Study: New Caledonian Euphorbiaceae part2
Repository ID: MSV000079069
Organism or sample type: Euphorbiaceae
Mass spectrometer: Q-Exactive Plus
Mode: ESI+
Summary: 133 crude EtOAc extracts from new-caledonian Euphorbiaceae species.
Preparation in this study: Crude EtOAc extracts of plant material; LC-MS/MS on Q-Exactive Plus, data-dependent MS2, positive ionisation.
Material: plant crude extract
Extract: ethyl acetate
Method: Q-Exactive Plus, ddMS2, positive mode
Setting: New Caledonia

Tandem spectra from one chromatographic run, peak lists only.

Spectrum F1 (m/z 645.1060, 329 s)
135.044 [60]
431.076 [719]
432.079 [89]
549.118 [999]
550.121 [148]
565.116 [63]
645.101 [29]

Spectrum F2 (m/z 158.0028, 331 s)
55.935 [62]
74.938 [198]
76.933 [65]
78.997 [179]
92.948 [61]
97.008 [325]
102.092 [56]
106.992 [920]
115.964 [518]
116.961 [23]
117.960 [204]
125.003 [999]
128.951 [68]
130.008 [26]
133.975 [87]
135.945 [32]
135.970 [37]
148.018 [21]

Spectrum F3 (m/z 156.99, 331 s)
74.938 [312]
78.997 [44]
92.948 [99]
97.008 [78]
106.992 [228]
115.964 [999]
116.973 [23]
125.003 [285]
133.975 [174]

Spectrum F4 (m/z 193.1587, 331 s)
55.055 [116]
67.055 [59]
69.070 [526]
71.050 [386]
79.055 [24]
81.070 [201]
83.050 [24]
85.065 [164]
93.070 [263]
95.049 [316]
95.086 [306]
97.065 [60]
97.101 [123]
99.081 [72]
105.070 [175]
107.086 [371]
107.960 [104]
109.065 [811]
109.101 [284]
111.081 [69]
111.117 [245]
119.086 [392]
121.101 [158]
123.080 [123]
123.117 [410]
133.065 [28]
133.101 [355]
135.044 [74]
135.117 [687]
137.096 [247]
147.116 [58]
149.132 [139]
151.111 [74]
175.148 [873]
176.151 [57]
193.159 [999]

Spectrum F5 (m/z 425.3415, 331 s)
55.055 [149]
67.055 [69]
69.070 [203]
81.070 [542]
83.086 [76]
93.070 [276]
95.086 [999]
97.065 [138]
97.102 [83]
105.070 [224]
107.086 [575]
109.101 [683]
119.086 [343]
121.101 [581]
123.117 [280]
131.085 [76]
133.101 [367]
135.117 [436]
137.133 [193]
145.101 [204]
147.116 [325]
149.132 [443]
157.101 [83]
159.117 [328]
161.132 [390]
163.148 [538]
173.132 [258]
175.148 [476]
177.164 [186]
185.132 [141]
187.148 [329]
189.163 [309]
191.180 [186]
201.163 [170]
203.178 [74]
217.196 [138]

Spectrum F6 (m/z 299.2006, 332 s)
55.055 [118]
57.071 [53]
81.070 [37]
83.086 [107]
85.065 [88]
95.086 [72]
99.081 [86]
109.101 [99]
147.081 [111]
159.081 [76]
161.096 [65]
171.080 [86]
173.096 [525]
174.100 [35]
184.088 [50]
185.096 [133]
187.112 [493]
197.096 [151]
198.103 [78]
199.111 [376]
201.127 [207]
211.112 [581]
212.116 [49]
213.127 [999]
214.131 [80]
215.107 [37]
215.143 [113]
225.127 [210]
226.132 [37]
227.143 [73]
239.143 [91]
241.159 [96]
252.150 [38]
271.206 [67]
281.190 [221]
299.200 [117]

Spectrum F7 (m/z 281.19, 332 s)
55.055 [111]
57.071 [49]
67.055 [74]
69.071 [124]
81.070 [109]
83.086 [143]
95.086 [390]
97.102 [43]
107.086 [54]
109.101 [404]
133.101 [50]
147.080 [167]
147.118 [56]
159.080 [68]
161.096 [101]
171.080 [95]
173.096 [457]
175.112 [47]
185.096 [192]
187.112 [355]
197.096 [345]
197.133 [43]
199.112 [206]
201.127 [44]
211.112 [999]
212.116 [97]
213.127 [69]
225.127 [652]
226.132 [71]
237.127 [87]
238.135 [100]
239.143 [317]
252.151 [208]
253.158 [94]
266.166 [111]
281.190 [688]

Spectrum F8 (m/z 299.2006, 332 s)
55.055 [103]
64.041 [111]
83.086 [152]
85.065 [93]
95.086 [69]
99.081 [96]
109.101 [94]
147.080 [125]
159.080 [99]
161.096 [55]
171.080 [96]
173.096 [557]
174.100 [132]
184.089 [70]
185.096 [144]
187.112 [482]
188.115 [128]
197.096 [139]
198.103 [104]
199.112 [334]
200.115 [88]
201.127 [204]
202.130 [53]
211.112 [533]
212.115 [188]
213.127 [999]
214.131 [258]
215.143 [104]
225.127 [220]
226.130 [57]
227.142 [76]
239.143 [114]
241.159 [72]
281.190 [227]
282.193 [99]
299.201 [90]

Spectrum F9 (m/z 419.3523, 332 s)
55.055 [106]
67.055 [85]
69.070 [121]
71.050 [63]
81.070 [354]
83.086 [98]
85.065 [122]
93.070 [209]
95.086 [743]
97.065 [76]
97.101 [78]
105.070 [111]
107.086 [443]
109.102 [389]
111.081 [999]
119.085 [335]
121.101 [394]
123.117 [114]
133.101 [238]
135.117 [193]
145.101 [91]
147.117 [127]
149.132 [384]
161.132 [332]
163.148 [347]
167.143 [63]
175.148 [100]
177.163 [323]
179.143 [99]
189.163 [101]
191.179 [92]
203.179 [391]
205.194 [64]
217.195 [77]
251.127 [67]
293.971 [68]

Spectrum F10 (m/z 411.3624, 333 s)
63.986 [81]
63.989 [96]
67.055 [127]
69.071 [180]
81.070 [655]
83.086 [117]
93.070 [250]
95.086 [999]
97.102 [110]
105.070 [215]
107.086 [520]
109.101 [655]
119.086 [347]
121.101 [535]
123.117 [410]
133.101 [343]
135.117 [901]
137.132 [426]
145.101 [132]
147.117 [354]
149.132 [490]
159.117 [124]
161.132 [427]
163.148 [583]
173.133 [155]
175.148 [303]
177.164 [211]
187.148 [150]
189.164 [260]
191.179 [250]
201.164 [123]
203.179 [279]
215.179 [99]
217.195 [203]
229.196 [87]
411.363 [123]

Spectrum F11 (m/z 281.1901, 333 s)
55.055 [127]
63.944 [116]
67.055 [71]
69.070 [136]
81.070 [79]
83.086 [150]
95.086 [412]
109.101 [456]
147.080 [167]
159.081 [83]
161.096 [115]
171.080 [111]
173.096 [523]
174.099 [83]
185.096 [216]
187.112 [391]
188.115 [71]
197.096 [332]
198.100 [95]
199.112 [243]
210.104 [59]
211.112 [999]
212.115 [265]
213.128 [71]
223.113 [54]
224.119 [64]
225.127 [645]
226.131 [211]
237.127 [104]
238.135 [86]
239.143 [333]
240.146 [109]
252.151 [211]
253.157 [146]
266.166 [99]
281.190 [652]

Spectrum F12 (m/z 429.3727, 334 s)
55.055 [77]
67.055 [66]
69.070 [193]
79.055 [66]
81.070 [558]
83.086 [98]
93.070 [247]
95.086 [999]
96.090 [88]
105.070 [107]
107.086 [533]
109.101 [563]
119.085 [313]
121.101 [483]
123.117 [387]
133.101 [230]
135.117 [994]
137.095 [73]
137.132 [197]
145.101 [113]
147.117 [408]
149.132 [477]
159.117 [260]
161.133 [416]
163.148 [476]
173.132 [81]
175.148 [248]
177.163 [216]
179.143 [234]
187.148 [104]
189.163 [237]
191.179 [107]
201.164 [64]
203.179 [264]
205.195 [78]
217.195 [94]

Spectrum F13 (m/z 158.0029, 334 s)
55.935 [58]
74.938 [191]
76.934 [64]
78.998 [157]
92.948 [64]
94.944 [22]
97.008 [325]
102.092 [60]
106.992 [854]
115.964 [501]
117.960 [207]
125.003 [999]
128.951 [67]
130.008 [22]
133.975 [86]
135.945 [37]
135.970 [43]
146.961 [21]
158.003 [23]

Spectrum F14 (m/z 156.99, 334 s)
74.938 [318]
78.998 [46]
92.949 [108]
97.008 [87]
106.992 [220]
115.964 [999]
116.972 [22]
125.003 [247]
133.975 [176]

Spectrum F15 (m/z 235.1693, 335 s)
57.071 [331]
58.074 [11]
81.070 [10]
95.086 [20]
107.086 [12]
123.044 [21]
179.107 [449]
180.110 [27]
219.138 [18]
235.169 [999]

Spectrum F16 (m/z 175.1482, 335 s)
55.055 [64]
64.940 [45]
67.055 [31]
69.070 [56]
79.055 [34]
81.070 [337]
83.086 [53]
91.055 [98]
92.904 [26]
93.070 [115]
95.086 [214]
105.070 [387]
107.086 [119]
116.972 [43]
119.086 [649]
120.089 [13]
121.101 [13]
131.085 [23]
133.101 [411]
133.930 [107]
134.105 [23]
134.954 [33]
147.117 [182]
151.941 [79]
175.148 [999]

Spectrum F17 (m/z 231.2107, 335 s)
55.055 [43]
67.055 [64]
69.070 [119]
79.055 [24]
81.070 [212]
83.086 [105]
84.960 [22]
93.070 [107]
95.086 [393]
96.089 [19]
97.101 [21]
105.070 [105]
107.086 [313]
109.101 [589]
119.086 [99]
121.101 [435]
123.117 [353]
133.102 [114]
135.117 [345]
137.132 [79]
143.086 [16]
147.117 [217]
148.120 [17]
149.133 [210]
157.100 [16]
161.132 [451]
162.136 [28]
163.148 [53]
175.148 [400]
176.152 [23]
189.164 [71]
203.180 [25]
208.955 [17]
213.165 [23]
226.952 [16]
231.211 [999]

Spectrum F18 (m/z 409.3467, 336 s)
69.071 [173]
81.070 [562]
93.070 [284]
95.086 [999]
105.070 [299]
107.086 [644]
109.101 [604]
119.086 [540]
121.101 [645]
123.117 [349]
131.086 [163]
133.101 [499]
135.117 [669]
137.132 [254]
145.101 [408]
147.117 [445]
149.132 [493]
159.117 [402]
161.133 [432]
163.148 [392]
171.117 [137]
173.132 [438]
175.148 [463]
177.164 [196]
185.132 [175]
187.148 [692]
189.163 [377]
191.180 [225]
199.149 [179]
201.164 [782]
203.180 [301]
215.179 [212]
229.196 [156]
255.212 [152]
391.335 [136]
409.346 [225]

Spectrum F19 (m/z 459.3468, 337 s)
67.055 [155]
69.070 [190]
81.070 [482]
83.086 [273]
93.070 [227]
95.050 [221]
95.086 [999]
105.070 [127]
107.086 [440]
109.101 [881]
119.086 [278]
121.101 [572]
123.117 [520]
133.101 [269]
135.117 [588]
137.133 [333]
145.101 [108]
147.116 [272]
149.133 [354]
159.117 [141]
161.132 [302]
163.148 [304]
165.128 [128]
173.132 [130]
175.148 [237]
177.164 [179]
179.143 [134]
187.148 [171]
189.164 [309]
191.179 [538]
201.164 [106]
203.179 [195]
233.154 [101]
423.323 [275]
441.333 [104]
459.346 [285]

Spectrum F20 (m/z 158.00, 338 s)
55.935 [50]
63.003 [22]
74.938 [218]
76.934 [72]
78.998 [162]
92.949 [67]
94.944 [29]
97.008 [314]
102.092 [63]
106.992 [869]
115.964 [583]
116.960 [25]
117.960 [226]
125.003 [999]
128.951 [65]
130.008 [25]
133.975 [93]
135.946 [34]
135.970 [38]
146.961 [22]
148.019 [21]

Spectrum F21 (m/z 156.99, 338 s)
74.938 [309]
78.998 [40]
92.948 [104]
97.008 [73]
106.992 [220]
115.964 [999]
116.973 [20]
125.003 [244]
133.975 [173]

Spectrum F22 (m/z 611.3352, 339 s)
73.948 [27]
107.086 [34]
113.021 [34]
116.972 [38]
121.101 [34]
159.801 [30]
259.099 [33]
262.085 [38]
289.802 [30]
294.075 [48]
360.753 [33]
376.287 [33]
399.214 [50]
435.211 [31]
443.243 [67]
451.224 [174]
453.264 [48]
455.282 [65]
465.266 [50]
483.278 [46]
499.271 [146]
501.292 [42]
511.235 [239]
512.240 [259]
517.212 [53]
517.283 [999]
518.289 [62]
527.265 [760]
528.269 [63]
529.241 [47]
545.277 [984]
546.279 [162]

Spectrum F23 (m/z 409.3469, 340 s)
69.070 [288]
81.070 [654]
83.086 [191]
93.070 [234]
95.086 [999]
105.070 [190]
107.086 [483]
109.101 [642]
119.086 [247]
121.101 [498]
123.117 [516]
131.086 [244]
133.101 [370]
135.117 [440]
137.133 [410]
145.101 [296]
147.117 [310]
149.133 [402]
159.117 [260]
161.133 [366]
163.148 [293]
171.117 [338]
173.133 [317]
175.148 [244]
177.164 [183]
187.148 [310]
189.163 [194]
191.180 [167]
199.148 [233]
201.164 [309]
203.179 [169]
213.164 [195]
227.179 [476]
267.211 [162]
351.304 [249]
409.348 [194]

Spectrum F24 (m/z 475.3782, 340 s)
63.942 [346]
63.945 [643]
69.071 [86]
81.070 [456]
83.086 [91]
93.070 [102]
95.086 [999]
105.070 [107]
107.086 [609]
109.102 [728]
119.086 [295]
121.101 [736]
123.117 [407]
133.101 [357]
135.117 [452]
137.133 [117]
147.117 [308]
149.133 [649]
159.117 [98]
161.133 [423]
163.149 [528]
167.107 [242]
173.133 [77]
175.148 [485]
177.127 [116]
177.164 [617]
187.148 [255]
189.164 [356]
191.180 [237]
195.138 [237]
201.163 [245]
203.179 [484]
205.195 [79]
217.195 [417]
218.198 [82]
221.155 [414]

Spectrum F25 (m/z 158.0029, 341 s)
55.935 [55]
74.938 [224]
76.933 [81]
78.998 [159]
92.948 [79]
94.944 [26]
97.008 [324]
102.092 [62]
106.992 [879]
115.964 [579]
116.961 [26]
117.960 [247]
125.003 [999]
128.951 [63]
130.008 [27]
133.975 [106]
135.945 [32]
135.970 [48]
146.962 [21]
148.019 [23]

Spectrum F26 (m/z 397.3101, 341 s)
69.071 [129]
81.070 [204]
83.086 [107]
93.070 [111]
95.086 [409]
97.101 [65]
98.097 [85]
105.070 [138]
107.086 [214]
109.101 [306]
119.086 [229]
121.101 [346]
123.117 [198]
131.086 [82]
133.101 [273]
135.117 [272]
137.132 [177]
145.101 [64]
147.117 [801]
149.132 [163]
159.117 [125]
161.132 [999]
163.148 [143]
171.117 [129]
173.132 [111]
175.148 [97]
187.148 [103]
189.127 [72]
189.164 [130]
191.179 [232]
199.148 [83]
201.164 [68]
203.179 [211]
217.122 [192]
217.195 [95]
351.305 [72]

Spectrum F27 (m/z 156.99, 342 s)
74.938 [315]
78.998 [39]
92.948 [99]
97.008 [83]
106.992 [214]
115.964 [999]
116.973 [21]
125.003 [245]
133.975 [175]

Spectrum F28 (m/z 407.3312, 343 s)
69.071 [391]
81.070 [628]
83.086 [201]
93.070 [344]
95.086 [999]
105.070 [344]
107.086 [531]
109.102 [608]
119.086 [412]
121.101 [540]
123.117 [351]
131.086 [329]
133.101 [435]
135.117 [503]
137.133 [265]
143.086 [385]
145.101 [376]
147.117 [332]
149.133 [348]
157.101 [384]
159.117 [346]
161.133 [322]
163.148 [233]
169.101 [175]
171.117 [315]
173.133 [261]
175.148 [222]
185.133 [468]
187.148 [253]
189.164 [259]
191.179 [257]
199.148 [409]
201.164 [172]
203.179 [179]
265.195 [214]
407.330 [272]

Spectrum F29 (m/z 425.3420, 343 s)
63.921 [335]
69.071 [282]
81.070 [680]
83.086 [185]
93.070 [344]
95.086 [999]
96.089 [150]
105.070 [284]
107.086 [752]
109.101 [770]
119.086 [430]
121.101 [754]
123.117 [326]
131.086 [237]
133.101 [656]
135.117 [741]
137.133 [207]
143.085 [155]
145.101 [432]
147.117 [447]
149.132 [345]
159.117 [360]
161.132 [562]
163.148 [475]
171.117 [232]
173.133 [339]
175.148 [388]
185.133 [295]
187.148 [378]
189.164 [310]
191.180 [290]
199.149 [351]
201.164 [247]
203.179 [243]
215.179 [147]
217.195 [151]

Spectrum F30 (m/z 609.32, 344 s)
233.084 [39]
262.086 [59]
280.096 [42]
294.076 [112]
368.164 [44]
381.174 [119]
395.188 [75]
397.205 [87]
399.221 [78]
409.204 [22]
423.219 [45]
425.234 [68]
436.229 [40]
438.243 [55]
443.247 [107]
449.234 [74]
451.228 [112]
453.269 [105]
479.250 [97]
481.262 [337]
483.276 [24]
497.253 [48]
499.272 [999]
500.276 [131]
509.220 [217]
510.225 [151]
515.265 [59]
517.282 [658]
518.284 [69]
525.251 [479]
526.254 [73]
527.270 [512]
528.268 [74]
543.262 [695]
544.269 [135]
545.277 [112]

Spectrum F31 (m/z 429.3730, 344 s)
55.055 [92]
57.034 [114]
67.055 [108]
69.071 [173]
81.070 [673]
83.086 [151]
85.066 [103]
93.070 [277]
95.086 [999]
97.102 [108]
105.070 [314]
107.086 [548]
109.102 [726]
113.096 [117]
119.086 [302]
121.101 [536]
123.117 [390]
133.101 [269]
135.117 [675]
137.133 [160]
145.101 [166]
147.117 [535]
149.133 [519]
159.116 [128]
161.132 [403]
163.148 [473]
173.132 [146]
175.148 [460]
177.164 [318]
179.143 [107]
187.148 [239]
189.164 [418]
191.180 [183]
201.163 [137]
203.180 [356]
217.195 [147]

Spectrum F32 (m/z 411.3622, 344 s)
55.055 [89]
57.034 [122]
67.055 [141]
69.071 [169]
79.055 [90]
81.070 [875]
83.086 [127]
85.065 [82]
93.070 [334]
95.086 [999]
97.102 [105]
105.070 [264]
107.086 [604]
109.102 [645]
119.086 [325]
121.101 [535]
123.117 [292]
133.101 [348]
135.117 [473]
137.132 [133]
145.101 [187]
147.117 [497]
149.133 [353]
159.117 [166]
161.133 [371]
163.148 [362]
173.133 [172]
175.148 [315]
177.164 [169]
187.148 [301]
189.164 [376]
191.179 [126]
201.164 [142]
203.180 [257]
217.195 [84]
411.361 [83]

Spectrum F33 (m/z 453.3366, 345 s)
57.071 [102]
67.055 [80]
69.070 [119]
81.070 [622]
83.086 [92]
93.070 [25]
95.086 [999]
97.102 [63]
107.086 [83]
109.102 [410]
121.101 [95]
123.117 [497]
133.102 [37]
135.117 [71]
137.133 [898]
138.136 [26]
149.133 [85]
151.148 [28]
157.101 [25]
159.117 [34]
169.100 [29]
171.118 [62]
179.180 [68]
183.117 [60]
185.133 [73]
187.148 [31]
197.133 [27]
199.149 [36]
209.132 [69]
211.148 [63]
213.127 [28]
227.143 [163]
237.165 [27]
239.179 [60]
251.180 [24]
407.332 [30]

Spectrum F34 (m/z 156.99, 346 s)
74.938 [301]
78.998 [35]
92.949 [92]
97.008 [62]
106.992 [187]
115.964 [999]
125.003 [206]
133.975 [174]

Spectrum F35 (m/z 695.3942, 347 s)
255.101 [22]
311.164 [146]
393.130 [26]
407.148 [22]
463.211 [80]
543.346 [999]
544.350 [146]
695.394 [334]

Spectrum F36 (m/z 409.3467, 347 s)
63.912 [94]
69.070 [177]
81.070 [403]
83.086 [102]
93.070 [232]
95.086 [833]
97.102 [88]
105.070 [222]
107.086 [603]
109.101 [503]
119.086 [253]
121.101 [634]
123.117 [232]
133.101 [355]
135.117 [327]
137.133 [110]
145.101 [203]
147.117 [339]
149.132 [636]
159.117 [177]
161.132 [266]
163.112 [157]
163.148 [461]
171.117 [79]
173.132 [135]
175.148 [409]
177.164 [780]
187.148 [329]
189.164 [335]
191.179 [141]
201.164 [160]
203.179 [999]
205.159 [579]
217.195 [74]
391.335 [78]
409.346 [121]

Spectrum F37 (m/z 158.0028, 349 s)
55.935 [42]
57.071 [21]
63.961 [36]
74.938 [241]
76.933 [84]
78.998 [160]
92.948 [79]
94.944 [25]
97.008 [317]
102.092 [65]
106.992 [878]
115.964 [645]
116.960 [22]
117.960 [262]
125.003 [999]
128.951 [58]
130.008 [26]
133.975 [111]
135.945 [30]
135.970 [45]
148.019 [21]

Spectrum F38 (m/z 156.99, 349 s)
74.938 [314]
78.998 [30]
92.949 [105]
97.008 [57]
106.992 [168]
115.964 [999]
125.003 [190]
133.975 [181]

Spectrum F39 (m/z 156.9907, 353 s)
74.938 [324]
78.998 [33]
92.949 [101]
97.008 [61]
106.992 [168]
115.964 [999]
116.973 [22]
125.003 [198]
133.975 [184]

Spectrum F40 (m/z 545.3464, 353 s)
60.045 [57]
63.028 [69]
80.879 [56]
145.028 [210]
161.057 [370]
177.054 [999]
177.088 [370]
193.083 [129]
229.119 [579]
245.115 [124]
245.151 [91]
259.165 [104]
261.145 [101]
310.107 [61]
313.176 [272]
313.211 [89]
327.190 [93]
329.170 [83]
418.755 [64]
481.287 [67]
534.232 [63]
